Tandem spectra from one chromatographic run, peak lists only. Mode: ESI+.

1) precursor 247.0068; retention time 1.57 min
mz,intensity
90.904,13
98.999,6
108.914,7
109.979,8
125.001,20
125.972,9
126.925,7
141.000,18
142.986,7
143.014,40
143.983,28
144.014,5
153.895,34
159.009,100
160.007,5
168.919,26
168.994,34
171.905,50
186.929,52
187.002,56
189.916,8

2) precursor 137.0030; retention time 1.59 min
mz,intensity
72.923,5
77.986,16
86.002,15
86.992,100
87.993,5
91.984,8
94.985,4
95.009,74
95.999,92
99.010,11
100.943,6
104.015,79
116.006,7
118.946,5
125.012,6

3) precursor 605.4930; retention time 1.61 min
mz,intensity
123.993,5
137.923,11
150.952,7
152.948,51
153.948,6
154.947,5
155.935,35
168.964,10
170.959,99
172.961,6
173.947,10
185.950,5
188.969,16
247.938,11
319.930,4
321.929,9
433.944,6
489.479,7
536.479,8
545.489,100
545.984,23
546.498,7
547.481,5
565.959,13
566.496,12
575.496,22
575.973,5
576.498,6

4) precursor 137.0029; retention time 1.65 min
mz,intensity
76.994,5
77.988,19
86.004,24
86.992,47
87.999,9
89.999,6
90.952,4
95.009,100
95.999,63
97.006,12
104.016,39
105.010,8
116.005,9
118.004,6
125.009,10

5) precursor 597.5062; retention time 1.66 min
mz,intensity
81.075,5
136.975,9
154.989,9
155.994,5
170.954,12
172.998,7
188.970,5
246.924,4
249.012,5
321.935,9
339.931,8
404.489,4
451.492,13
454.936,4
472.489,5
489.492,5
498.494,16
507.502,6
519.498,16
519.991,5
528.497,100
528.566,4
528.692,5
528.996,24
529.500,8
537.496,6
545.484,5
545.872,4
545.948,9
565.962,9
566.958,8

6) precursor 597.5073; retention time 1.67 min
mz,intensity
136.973,8
152.948,6
154.986,15
170.950,8
173.000,8
186.989,5
188.969,5
247.931,5
395.473,12
451.497,17
451.992,5
452.495,6
454.936,6
472.480,6
507.497,5
519.495,31
519.742,4
519.995,5
528.498,100
528.993,31
529.498,9
537.504,17
545.492,5
545.963,5
563.955,4
566.956,5

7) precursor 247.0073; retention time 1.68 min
mz,intensity
90.903,12
99.005,5
108.915,11
123.010,5
124.088,6
125.001,18
138.964,5
140.997,29
142.981,5
143.012,49
143.983,28
153.895,38
159.008,87
160.006,4
168.919,30
168.992,40
171.906,53
186.928,64
187.003,100
188.922,4
189.915,13

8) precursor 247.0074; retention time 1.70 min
mz,intensity
79.020,4
90.904,13
92.901,4
99.005,7
108.915,13
109.975,6
125.002,21
125.974,7
126.924,5
140.996,14
143.015,36
143.984,26
153.894,27
159.008,100
160.010,4
168.918,22
168.992,16
171.906,43
186.928,37
186.971,4
187.003,76
189.917,12
204.942,10

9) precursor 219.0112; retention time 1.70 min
mz,intensity
97.009,5
99.002,11
120.024,4
125.972,11
140.010,6
141.000,10
143.936,5
143.984,51
158.952,11
159.009,100
160.009,10
168.952,5
212.772,5
219.013,17

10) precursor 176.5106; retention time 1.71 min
mz,intensity
76.996,6
86.003,29
86.993,11
95.010,100
96.003,15
104.015,48
107.001,5
116.006,37
118.000,5
125.011,16
137.004,5
146.008,21

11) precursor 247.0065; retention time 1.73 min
mz,intensity
90.902,13
97.006,5
99.002,9
108.913,5
118.909,7
125.001,16
125.977,7
126.925,6
140.997,19
143.014,50
143.985,53
144.936,4
153.895,38
159.007,100
168.919,34
168.992,41
171.906,40
186.928,47
187.003,62
189.915,19
204.936,8

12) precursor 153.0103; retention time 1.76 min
mz,intensity
72.938,5
74.931,11
78.995,36
79.019,16
88.993,5
90.948,7
90.985,6
92.998,5
97.008,100
100.007,5
100.941,4
101.015,24
104.961,4
104.994,14
106.977,12
107.987,6
108.958,5
108.990,6
109.013,21
110.020,13
115.017,5
118.017,10
122.967,5
123.009,19
127.000,6
138.966,4
139.001,16
140.012,4
140.981,35
141.014,26
141.990,14

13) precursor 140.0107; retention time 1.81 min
mz,intensity
78.994,7
80.991,20
87.991,9
88.997,13
90.976,6
97.009,100
99.003,74
101.991,5
108.971,5
109.975,7
110.011,12
117.015,9
119.015,6
124.966,4
124.987,6
125.003,7
126.988,12
132.996,7
134.923,4

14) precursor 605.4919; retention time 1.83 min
mz,intensity
137.925,7
150.953,10
152.949,45
155.934,25
168.962,7
170.958,100
172.955,4
173.947,8
175.982,4
188.969,20
246.919,5
247.936,12
319.928,4
321.930,8
489.482,6
537.484,5
545.490,69
545.995,22
546.492,9
565.962,15
566.504,11
575.487,12
575.987,4

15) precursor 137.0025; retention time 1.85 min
mz,intensity
77.986,26
86.003,20
86.992,84
87.991,5
88.993,6
95.010,100
95.999,91
97.008,5
104.014,32
116.005,15

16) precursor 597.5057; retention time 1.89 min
mz,intensity
95.009,4
136.975,7
154.992,8
172.997,8
319.936,6
321.899,6
321.936,7
339.942,5
341.936,4
397.043,5
433.940,5
442.494,10
451.489,16
451.988,6
453.943,4
457.726,7
498.492,5
507.429,4
507.506,5
519.492,35
519.612,5
519.698,8
519.988,10
528.495,100
528.713,6
528.912,4
528.998,31
529.499,6
537.499,14
545.977,5
565.963,11
566.952,7

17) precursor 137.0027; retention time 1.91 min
mz,intensity
74.013,6
77.989,15
85.004,6
86.003,9
86.993,68
87.040,5
88.000,8
94.986,4
95.010,91
95.999,100
97.002,13
104.015,44
107.991,5
116.006,11
125.010,11

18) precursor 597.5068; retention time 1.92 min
mz,intensity
116.003,8
152.116,6
154.987,14
172.994,6
199.087,5
246.926,5
248.916,4
330.973,5
339.929,8
342.946,4
386.468,4
433.940,8
442.485,11
451.499,16
453.949,7
491.481,5
499.003,5
507.492,4
519.494,35
520.200,9
524.738,5
528.502,100
528.991,12
529.462,9
537.502,29
545.496,7
545.959,11
558.491,5
565.964,17
566.970,6

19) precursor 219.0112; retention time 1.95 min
mz,intensity
99.003,17
122.987,12
140.996,10
142.978,5
143.984,16
158.956,18
159.007,100
161.997,5
201.002,5
219.011,11

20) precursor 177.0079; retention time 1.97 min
mz,intensity
76.997,7
77.987,6
86.003,32
86.996,23
87.998,12
91.056,6
95.010,100
96.006,34
97.002,15
104.014,45
105.013,13
107.999,4
108.997,10
116.006,29
117.004,20
118.001,11
125.010,7
126.008,5
146.008,6
147.004,8

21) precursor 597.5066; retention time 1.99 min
mz,intensity
136.969,6
154.986,9
170.957,10
172.998,5
247.929,6
250.948,5
330.979,6
339.718,4
395.486,5
404.490,5
433.953,9
442.485,9
451.493,5
498.496,6
498.657,4
507.494,7
519.492,26
519.735,5
528.497,100
528.998,21
537.503,15
537.999,6
545.493,5
545.954,8
563.935,5
565.959,6

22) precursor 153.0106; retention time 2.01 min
mz,intensity
74.928,5
76.964,8
78.995,27
79.018,7
90.950,5
90.981,12
97.007,100
101.012,23
104.996,16
105.980,6
106.975,4
108.989,16
109.012,9
110.016,13
118.019,15
119.016,5
123.009,27
132.013,9
140.981,24
141.016,14
141.990,8

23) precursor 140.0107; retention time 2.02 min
mz,intensity
78.995,21
79.019,11
80.018,6
80.996,5
89.990,8
97.008,100
99.003,37
117.015,12
122.985,5
124.968,18
125.002,11
125.967,8

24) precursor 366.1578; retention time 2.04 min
mz,intensity
70.053,4
70.064,5
91.053,9
96.081,11
97.085,6
103.056,11
105.075,8
112.070,7
115.099,5
116.070,4
121.064,7
122.061,8
128.069,16
130.083,4
132.089,4
140.072,39
142.086,17
143.088,6
156.068,8
158.085,8
159.080,8
170.083,10
179.066,4
186.077,75
187.116,4
200.097,20
204.025,4
213.087,5
217.122,4
234.029,5
246.101,5
288.125,5
306.129,11
320.149,100
321.155,4

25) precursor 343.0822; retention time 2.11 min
mz,intensity
92.059,28
98.973,65
116.989,39
119.016,39
121.022,28
127.038,39
135.081,44
142.954,31
149.015,31
157.017,37
165.072,46
166.081,41
173.031,28
177.009,29
182.037,32
195.005,27
199.047,59
201.006,53
204.953,40
219.016,84
219.081,38
221.058,27
222.071,57
229.053,34
237.027,74
237.092,53
243.016,37
249.025,36
255.013,35
265.085,92
266.089,59
267.036,33
267.074,49
297.112,52
298.115,100
299.120,29

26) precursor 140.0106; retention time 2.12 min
mz,intensity
76.954,11
78.996,32
80.991,40
86.980,14
88.984,18
92.989,11
96.005,7
97.007,100
99.004,68
106.957,10
107.962,11
109.012,7
109.971,5
110.007,6
110.989,8
111.006,7
115.016,5
118.017,7
119.014,9
122.970,7
124.964,51
124.999,14
125.972,5
125.987,9
126.984,5
127.950,4
129.970,6
131.995,7
134.954,4

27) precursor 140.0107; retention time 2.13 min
mz,intensity
78.998,29
79.020,7
80.993,5
88.988,10
97.008,100
97.995,24
99.002,66
101.994,8
104.959,24
108.971,5
108.989,5
109.978,7
110.012,8
117.010,13
120.995,9
122.948,5
122.986,7
123.977,5
124.960,6
124.986,7
125.004,6
125.947,6
125.972,20
127.952,6
131.994,10

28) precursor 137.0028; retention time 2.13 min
mz,intensity
76.997,6
77.987,15
86.003,28
86.992,73
87.106,4
87.924,7
87.993,8
95.009,100
96.000,68
97.007,13
104.014,56
105.014,6
116.006,19
118.993,6
125.012,10

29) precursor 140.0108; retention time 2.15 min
mz,intensity
78.005,7
78.997,26
79.983,6
80.993,23
88.990,11
90.104,12
90.966,7
90.985,7
91.104,5
93.912,4
97.008,100
98.001,9
98.965,5
99.003,79
101.997,7
105.941,6
106.955,5
106.992,9
109.012,6
109.975,14
110.009,25
111.959,5
117.012,9
117.999,7
118.988,7
122.969,5
124.965,32
124.998,10
130.981,5

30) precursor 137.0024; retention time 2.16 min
mz,intensity
74.012,5
77.986,25
78.995,6
86.003,29
86.992,74
88.000,5
95.010,96
95.975,6
95.999,100
97.004,9
99.005,4
104.014,37
108.010,8
116.005,10
125.010,9

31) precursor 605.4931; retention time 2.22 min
mz,intensity
127.112,5
137.925,11
150.955,5
152.948,35
153.951,6
155.936,31
166.031,8
168.964,10
170.958,100
171.045,4
171.958,9
172.961,6
173.946,9
188.967,25
195.065,5
247.942,7
250.913,4
321.922,4
349.126,6
433.937,7
453.949,4
454.955,5
463.144,6
497.500,6
507.314,4
527.484,6
536.474,6
544.999,7
545.491,80
545.986,19
561.226,4
565.961,9
566.492,8
566.980,5
575.493,27
576.003,10

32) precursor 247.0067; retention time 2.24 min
mz,intensity
90.904,7
97.008,5
108.913,10
109.977,5
125.001,18
140.996,18
143.013,45
143.986,31
144.944,5
153.896,22
153.969,4
159.008,78
161.990,4
168.917,30
168.992,33
171.906,66
171.978,6
186.928,68
187.002,100
189.915,15
204.936,7

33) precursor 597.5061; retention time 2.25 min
mz,intensity
97.030,5
123.119,5
136.976,14
154.986,10
159.004,6
160.017,5
170.960,7
172.997,6
181.086,4
196.970,4
232.777,4
255.036,5
301.988,4
305.059,5
319.111,4
400.979,5
413.904,5
448.369,4
451.492,11
453.944,5
498.495,11
507.497,14
519.485,45
519.667,9
519.999,12
528.456,16
528.496,100
528.992,16
529.503,8
537.509,15
538.036,5
545.955,6
563.929,6
565.969,8
566.970,5
576.007,6

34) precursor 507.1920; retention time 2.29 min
mz,intensity
79.021,100
81.017,7
113.094,5
175.149,5
176.150,5
189.050,5
217.086,9
263.092,4
319.158,11
337.169,7
347.155,8
365.159,9
393.157,32
394.159,11
411.167,9
429.174,14

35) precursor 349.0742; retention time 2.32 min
mz,intensity
79.021,59
108.017,15
116.031,17
133.085,15
134.976,27
137.013,32
139.001,19
145.061,20
147.017,20
152.019,14
152.992,68
153.017,13
161.013,20
167.007,13
170.997,19
179.021,17
201.025,14
203.012,15
208.023,19
213.039,15
227.063,16
231.027,64
235.002,19
236.019,24
239.023,19
241.105,13
244.977,12
245.023,100
254.031,79
261.023,20
263.076,16
265.053,14
266.026,33
310.067,57
331.056,13
343.003,14

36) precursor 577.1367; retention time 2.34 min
mz,intensity
79.021,8
152.991,7
239.023,13
244.021,4
253.019,13
262.026,7
318.063,39
327.065,5
367.030,4
381.029,23
390.035,15
425.072,11
434.081,11
460.116,22
469.120,100
470.124,10
478.139,4
499.123,16
500.117,7

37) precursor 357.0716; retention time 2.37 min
mz,intensity
79.020,39
84.959,39
90.023,19
91.055,19
98.981,23
103.055,22
105.010,23
116.988,22
117.073,18
134.980,24
135.081,19
146.015,18
148.121,20
152.990,35
156.114,20
156.983,20
157.017,19
157.102,19
161.131,46
167.923,20
171.001,20
174.990,19
185.012,42
188.977,24
211.033,21
217.125,22
223.026,25
237.009,20
239.028,38
240.022,31
242.052,19
244.020,22
253.021,100
262.028,48
281.143,24
340.049,30

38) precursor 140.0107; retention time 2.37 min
mz,intensity
72.007,7
78.997,38
80.990,22
88.992,12
90.861,4
93.977,7
95.006,9
97.008,74
98.012,6
99.004,100
102.050,9
107.937,6
108.938,7
108.969,5
117.012,11
118.017,9
119.017,6
124.965,52
124.988,7
130.006,5
133.002,6

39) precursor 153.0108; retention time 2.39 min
mz,intensity
70.940,7
74.924,7
78.995,39
79.021,16
88.960,8
88.988,6
90.948,9
90.978,9
97.009,100
100.998,10
101.012,21
104.960,7
105.005,9
106.973,15
107.982,5
108.991,4
109.015,27
110.020,44
115.019,7
120.992,5
122.967,7
123.006,31
124.000,10
124.986,5
127.005,7
132.015,7
134.922,6
138.998,19
140.982,58
141.016,36
141.945,12
141.989,25
150.959,6

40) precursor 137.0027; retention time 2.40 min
mz,intensity
77.987,30
86.003,26
86.992,91
87.998,10
94.978,8
95.009,86
95.998,100
97.005,13
99.007,10
104.015,73
107.002,7
116.005,12
116.999,5
120.967,5
125.011,11

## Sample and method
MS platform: Maxis II HD Bruker q-TOF
Study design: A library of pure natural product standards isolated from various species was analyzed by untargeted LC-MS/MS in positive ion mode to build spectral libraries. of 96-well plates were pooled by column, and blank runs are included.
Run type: standard
Project: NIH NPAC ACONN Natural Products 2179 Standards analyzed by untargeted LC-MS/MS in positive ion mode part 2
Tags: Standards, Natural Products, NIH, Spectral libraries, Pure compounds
